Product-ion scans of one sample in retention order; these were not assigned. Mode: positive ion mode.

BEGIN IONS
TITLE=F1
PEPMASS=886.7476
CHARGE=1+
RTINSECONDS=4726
183.9926 100
185.0058 25
186.0829 5
343.1855 3
376.4662 4
504.3725 6
578.6138 3
587.7755 5
601.4515 4
604.1310 6
618.6317 4
621.5712 5
629.2375 5
630.5450 9
647.6248 4
690.0577 5
703.4836 5
723.7235 4
728.9967 4
810.6074 5
823.4302 5
824.5074 4
826.6038 18
828.7543 9
850.6425 6
859.0609 7
868.7507 38
869.8918 13
END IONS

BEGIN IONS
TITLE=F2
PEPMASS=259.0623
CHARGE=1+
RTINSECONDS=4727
52.9271 6
97.0894 4
133.0944 7
135.0431 5
147.0866 19
153.0880 8
159.1094 8
161.1741 6
164.9918 4
171.1056 7
175.1199 29
177.1153 11
181.1727 6
183.0486 11
185.2198 13
198.1900 14
199.0928 19
200.1304 12
203.1129 8
213.2342 12
215.1634 24
217.1495 59
223.2747 5
225.1425 12
230.1689 5
231.1692 18
241.1580 100
242.1252 56
END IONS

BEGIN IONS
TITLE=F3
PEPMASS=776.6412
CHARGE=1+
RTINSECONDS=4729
183.9469 100
185.0155 5
329.0129 5
353.3825 5
390.4210 6
392.4093 25
410.9981 5
512.4597 9
520.6265 13
591.6931 8
608.1041 10
635.7054 13
663.5662 8
677.6443 6
684.4346 6
696.0455 5
701.7751 5
708.6940 5
715.8610 8
716.6876 6
718.7673 5
730.3323 6
732.4298 5
733.5559 35
744.6296 6
758.6951 26
759.8020 19
768.1362 10
END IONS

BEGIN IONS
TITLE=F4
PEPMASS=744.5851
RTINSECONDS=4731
184.0274 52
603.5925 100
684.6865 5
685.7209 5
709.5367 3
726.4324 14
727.5275 5
735.1050 3
END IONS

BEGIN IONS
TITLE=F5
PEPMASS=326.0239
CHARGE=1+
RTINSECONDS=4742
233.2403 4
265.1353 4
265.9787 100
267.0709 31
268.0743 5
280.2551 3
284.2125 5
307.3131 7
308.2220 17
309.2810 6
END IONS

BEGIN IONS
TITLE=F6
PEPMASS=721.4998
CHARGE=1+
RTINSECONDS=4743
183.9934 100
185.0321 11
482.4244 4
577.5473 3
595.4689 4
616.8510 3
620.3236 3
628.2950 3
635.7124 3
658.4205 3
661.2577 10
663.2562 10
677.1093 4
703.2512 21
704.5142 10
END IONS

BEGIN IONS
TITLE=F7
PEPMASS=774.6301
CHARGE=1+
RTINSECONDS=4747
183.9516 100
184.9913 4
651.6498 3
714.7329 4
731.5038 14
756.5699 7
757.7211 5
END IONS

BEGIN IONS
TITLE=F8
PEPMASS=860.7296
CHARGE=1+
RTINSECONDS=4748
184.0420 100
185.0537 29
186.0612 10
578.3361 3
603.5477 3
675.5228 7
719.7643 4
776.7216 3
800.0673 6
800.8049 6
801.8896 8
802.8828 3
842.1256 9
842.9332 18
843.6449 18
END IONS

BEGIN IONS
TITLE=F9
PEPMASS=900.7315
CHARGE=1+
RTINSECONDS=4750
184.0395 100
293.1140 8
464.5284 10
493.4434 7
520.5139 5
563.0453 6
575.5916 7
577.6943 7
579.6596 7
599.6833 19
600.8339 15
601.6249 56
603.6749 38
616.5187 11
619.6093 7
627.5815 10
634.6027 6
733.5481 5
783.0638 18
840.5035 9
841.6716 67
842.8661 5
844.6718 7
855.2351 6
865.9297 14
882.6929 46
883.3286 5
883.9554 67
END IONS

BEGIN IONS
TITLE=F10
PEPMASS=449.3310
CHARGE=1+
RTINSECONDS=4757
99.1243 6
141.1325 19
179.1484 13
250.9753 6
290.1829 14
291.1553 12
298.7766 5
308.2525 6
318.1942 5
331.2369 5
349.2730 9
361.3665 9
362.4031 6
373.0631 7
389.1551 38
390.3993 10
391.1200 18
393.1535 7
404.3490 5
405.2905 6
406.1436 12
407.3056 13
408.5040 7
413.4492 17
416.9449 6
421.3951 7
431.3387 100
432.3172 22
END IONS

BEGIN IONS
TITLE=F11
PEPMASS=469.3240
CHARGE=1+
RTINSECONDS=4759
141.1812 6
213.0927 5
270.2081 6
329.2419 59
359.0702 27
380.4438 7
392.1992 5
407.3860 11
408.3566 8
409.2805 92
410.3612 24
411.2590 19
412.3818 8
419.0401 9
423.2365 12
425.0227 19
426.3968 6
428.1395 10
431.1078 8
433.4340 10
434.3770 6
439.5345 6
440.2994 6
451.3527 100
452.4099 59
453.2167 7
460.3453 17
460.9891 13
END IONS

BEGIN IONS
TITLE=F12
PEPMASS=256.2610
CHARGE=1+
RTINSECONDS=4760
146.9313 3
148.8183 5
152.0064 5
156.1503 6
168.1367 5
183.1647 5
185.0801 3
196.1646 41
197.0605 5
198.1590 23
200.2215 4
213.9862 9
220.2155 15
226.1446 5
228.1185 3
238.1109 100
239.1389 68
END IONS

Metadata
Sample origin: Homo sapiens
Instrument: LTQ Orbitrap Velos
Study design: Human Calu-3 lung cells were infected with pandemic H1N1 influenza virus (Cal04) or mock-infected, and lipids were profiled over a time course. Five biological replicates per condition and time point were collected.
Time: 24 h
Method: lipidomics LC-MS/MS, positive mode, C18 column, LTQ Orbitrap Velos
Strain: Calu-3
Extract: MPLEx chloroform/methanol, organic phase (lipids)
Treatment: pandemic H1N1 influenza virus (Cal04)
Material: cultured lung cells, lipid extract
Data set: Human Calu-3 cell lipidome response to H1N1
